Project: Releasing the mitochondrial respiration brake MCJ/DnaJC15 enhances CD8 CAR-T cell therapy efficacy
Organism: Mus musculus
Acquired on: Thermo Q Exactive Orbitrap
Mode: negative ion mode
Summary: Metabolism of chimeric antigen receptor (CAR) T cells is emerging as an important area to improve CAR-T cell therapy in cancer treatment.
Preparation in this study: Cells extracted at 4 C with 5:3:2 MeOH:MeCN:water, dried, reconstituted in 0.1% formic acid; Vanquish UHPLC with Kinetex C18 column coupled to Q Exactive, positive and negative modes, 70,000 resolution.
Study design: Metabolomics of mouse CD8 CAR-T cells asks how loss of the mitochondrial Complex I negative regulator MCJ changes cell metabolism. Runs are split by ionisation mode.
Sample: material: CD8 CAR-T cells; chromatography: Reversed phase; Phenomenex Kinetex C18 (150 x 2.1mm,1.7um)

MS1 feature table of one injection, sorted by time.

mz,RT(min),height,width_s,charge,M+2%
828.576,3.76,1.1e5,3,-,-
530.302,3.76,9.9e4,3,-,-
880.511,3.76,9.5e4,3,-,-
928.556,3.76,8.9e4,2,-,-
856.534,3.76,8.5e4,3,-,-
628.339,3.76,8.4e4,2,-,-
800.582,3.76,7.7e4,3,-,-
871.691,3.76,6.9e4,2,-,-
789.612,3.76,6.8e4,2,-,-
183.103,3.76,6.4e4,10,-,-
762.456,3.76,6.4e4,4,-,-
740.523,3.76,6.1e4,2,-,-
866.539,3.76,6.1e4,2,-,-
625.356,3.76,6.1e4,5,-,-
352.202,3.76,5.9e4,1,-,-
870.513,3.76,5.4e4,2,-,-
858.550,3.77,4.0e5,4,1,14
850.545,3.77,3.6e5,3,1,-
904.556,3.77,3.5e5,2,1,18
896.566,3.77,3.1e5,2,1,-
540.331,3.77,3.0e5,6,1,-
914.576,3.77,2.4e5,2,1,-
932.587,3.77,2.1e5,2,1,-
846.550,3.77,2.0e5,3,1,-
848.566,3.77,1.9e5,3,1,-
870.550,3.77,1.8e5,3,-,-
842.592,3.77,1.6e5,2,1,-
694.430,3.77,1.6e5,4,1,-
830.592,3.77,1.6e5,3,1,-
832.534,3.77,1.5e5,3,1,-
792.576,3.77,1.4e5,2,1,-
580.362,3.77,1.4e5,6,-,-
734.425,3.77,1.4e5,6,-,-
882.550,3.77,1.4e5,4,-,-
840.576,3.77,1.3e5,2,1,-
602.347,3.77,1.1e5,6,-,-
854.520,3.77,1.0e5,2,-,-
312.085,3.77,1.0e5,1,-,-
874.545,3.77,9.8e4,4,-,-
936.546,3.77,9.7e4,2,1,-
930.571,3.77,9.6e4,3,-,-
918.571,3.77,9.3e4,3,-,-
826.560,3.77,8.0e4,3,-,-
776.471,3.77,7.8e4,2,-,-
189.059,3.77,6.5e4,4,-,-
790.451,3.77,6.4e4,4,-,-
736.441,3.77,5.9e4,5,-,-
802.597,3.77,5.5e4,2,-,-
868.607,3.77,4.8e4,3,-,-
638.368,3.77,5.9e5,6,1,7
761.581,3.77,4.6e5,4,1,-
680.415,3.77,3.1e5,5,1,-
666.399,3.77,2.2e5,6,1,-
708.446,3.77,2.1e5,4,1,-
708.410,3.77,1.9e5,6,1,-
694.394,3.77,1.8e5,6,1,-
720.410,3.77,1.7e5,5,1,-
868.535,3.77,1.5e5,3,-,-
790.560,3.77,1.1e5,3,1,-
890.574,3.77,1.1e5,3,1,-
776.436,3.77,1.1e5,5,-,-
880.554,3.77,1.1e5,3,-,-
582.378,3.77,9.8e4,7,-,-
762.420,3.77,8.0e4,5,-,-
736.477,3.77,7.8e4,4,-,-
748.441,3.77,7.3e4,5,-,-
726.419,3.77,7.2e4,5,1,-
706.431,3.77,6.9e4,6,-,-
720.445,3.77,6.4e4,6,-,-
712.404,3.77,5.1e4,6,-,-
173.082,3.78,2.9e5,4,-,-
530.349,3.78,1.3e5,2,-,-
679.402,3.78,7.3e4,5,-,-
486.380,3.78,5.7e4,5,-,-
233.007,3.78,5.6e4,1,-,-
568.362,3.78,5.4e4,5,-,-
187.098,3.78,4.4e5,4,1,-
277.129,3.78,6.1e4,4,-,-
145.051,3.78,4.1e5,2,-,-
419.320,3.78,1.4e5,1,-,-
100.934,3.78,1.3e5,3,-,-
164.083,3.78,6.0e4,2,-,-
205.110,3.78,5.8e4,4,-,-
291.157,3.78,4.8e4,2,-,-
112.986,3.79,5.9e5,2,-,-
203.092,3.79,2.8e5,2,-,-
174.002,3.79,2.6e5,1,-,-
285.083,3.79,2.5e5,5,-,-
75.009,3.79,1.4e5,3,-,-
146.966,3.79,1.2e5,2,-,-
201.113,3.79,1.2e5,2,-,-
223.020,3.79,1.1e5,2,-,-
171.028,3.79,9.3e4,1,-,-
156.991,3.79,7.6e4,2,-,-
159.103,3.79,6.7e4,3,-,-
102.957,3.79,6.4e4,2,-,-
209.004,3.79,6.0e4,1,-,-
128.005,3.79,5.6e4,2,-,-
213.113,3.79,4.8e4,2,-,-
219.087,3.79,2.0e5,4,-,-
555.350,3.79,1.9e5,5,1,-
119.035,3.79,1.4e5,10,-,-
173.118,3.79,1.1e5,1,-,-
315.181,3.79,1.0e5,1,-,-
229.145,3.79,9.6e4,2,-,-
161.082,3.79,7.7e4,2,-,-
215.129,3.79,7.6e4,5,-,-
227.129,3.79,7.2e4,2,-,-
257.139,3.79,6.7e4,6,-,-
601.323,3.79,6.3e4,1,-,-
149.061,3.79,6.1e4,2,-,-
171.103,3.80,3.2e5,2,-,-
277.144,3.80,2.4e5,1,-,-
242.176,3.80,1.4e5,1,-,-
243.160,3.80,1.2e5,1,-,-
185.118,3.80,1.2e5,2,-,-
265.148,3.80,1.1e5,2,-,-
343.213,3.80,1.1e5,1,-,-
187.134,3.80,8.3e4,2,-,-
271.191,3.80,7.8e4,1,-,-
293.176,3.80,6.7e4,1,-,-
241.145,3.80,6.1e4,2,-,-
260.874,3.80,4.8e4,1,-,-
238.892,3.80,3.7e5,2,-,-
122.072,3.80,2.6e5,3,-,-
624.352,3.80,1.5e5,7,-,-
311.169,3.80,1.3e5,1,-,-
285.207,3.80,1.0e5,2,-,-
85.030,3.80,8.3e4,14,-,-
215.165,3.80,6.6e4,1,-,-
456.333,3.80,6.5e4,5,-,-
199.134,3.80,6.4e4,3,-,-
239.115,3.81,4.7e5,1,-,-
161.046,3.81,1.9e5,66,-,-
213.150,3.81,1.8e5,1,-,-
662.368,3.81,1.5e5,2,1,-
253.217,3.81,1.4e5,5,-,-
205.072,3.81,1.2e5,4,-,-
706.394,3.81,1.1e5,6,1,-
704.415,3.81,1.1e5,7,-,-
228.125,3.81,1.0e5,3,-,-
622.336,3.81,1.0e5,3,-,-
648.352,3.81,9.5e4,2,-,-
718.394,3.81,8.6e4,2,-,-
656.378,3.81,7.5e4,5,-,-
566.347,3.81,6.7e4,5,-,-
229.181,3.81,5.5e4,1,-,-
219.124,3.81,5.0e4,3,-,-
135.895,3.81,4.4e5,4,-,-
158.925,3.81,2.5e5,2,-,-
132.900,3.81,2.0e5,4,-,-
318.858,3.81,1.3e5,2,-,-
636.352,3.81,1.0e5,2,1,-
143.108,3.81,1.0e5,1,-,-
736.405,3.81,7.9e4,5,1,-
692.378,3.81,7.6e4,6,-,-
88.040,3.81,7.4e4,2,-,-
313.239,3.81,7.4e4,2,-,-
325.184,3.81,7.0e4,2,-,-
98.956,3.81,6.5e4,2,-,-
227.165,3.81,6.1e4,2,-,-
608.322,3.81,6.0e4,5,-,-
339.040,3.81,5.5e4,2,-,-
704.378,3.81,5.1e4,3,-,-
103.004,3.82,2.4e5,3,-,-
650.368,3.82,1.9e5,3,1,-
678.399,3.82,1.8e5,6,-,-
682.394,3.82,1.4e5,4,-,-
668.379,3.82,1.0e5,4,1,-
680.379,3.82,1.0e5,8,1,-
722.389,3.82,7.1e4,4,-,-
118.942,3.82,6.6e4,3,-,-
676.383,3.82,5.8e4,5,-,-
243.197,3.82,5.8e4,1,-,-
688.383,3.82,4.8e4,6,-,-
157.123,3.82,3.0e5,2,-,-
137.892,3.82,1.4e5,4,-,-
714.381,3.82,6.6e4,2,2,-
129.019,3.82,6.2e4,11,-,-
666.363,3.82,6.0e4,4,-,-
175.025,3.82,5.5e4,5,-,-
241.181,3.82,5.3e4,2,-,-
718.430,3.82,5.0e4,5,-,-
257.176,3.83,2.9e5,1,-,-
664.384,3.83,2.6e5,3,1,-
351.231,3.83,1.5e5,1,-,-
524.279,3.83,1.4e5,5,1,-
692.415,3.83,7.7e4,5,1,-
116.072,3.83,7.0e4,3,-,-
624.316,3.83,5.4e4,3,-,-
580.326,3.83,5.2e4,4,-,-
710.426,3.83,5.1e4,6,-,-
257.212,3.83,4.9e4,1,-,-
171.139,3.83,2.3e5,2,-,-
130.087,3.83,2.0e5,3,-,-
690.399,3.83,1.0e5,4,-,-
696.410,3.83,7.5e4,6,1,-
620.357,3.83,6.6e4,9,-,-
255.197,3.83,5.9e4,2,-,-
638.332,3.83,5.8e4,4,-,-
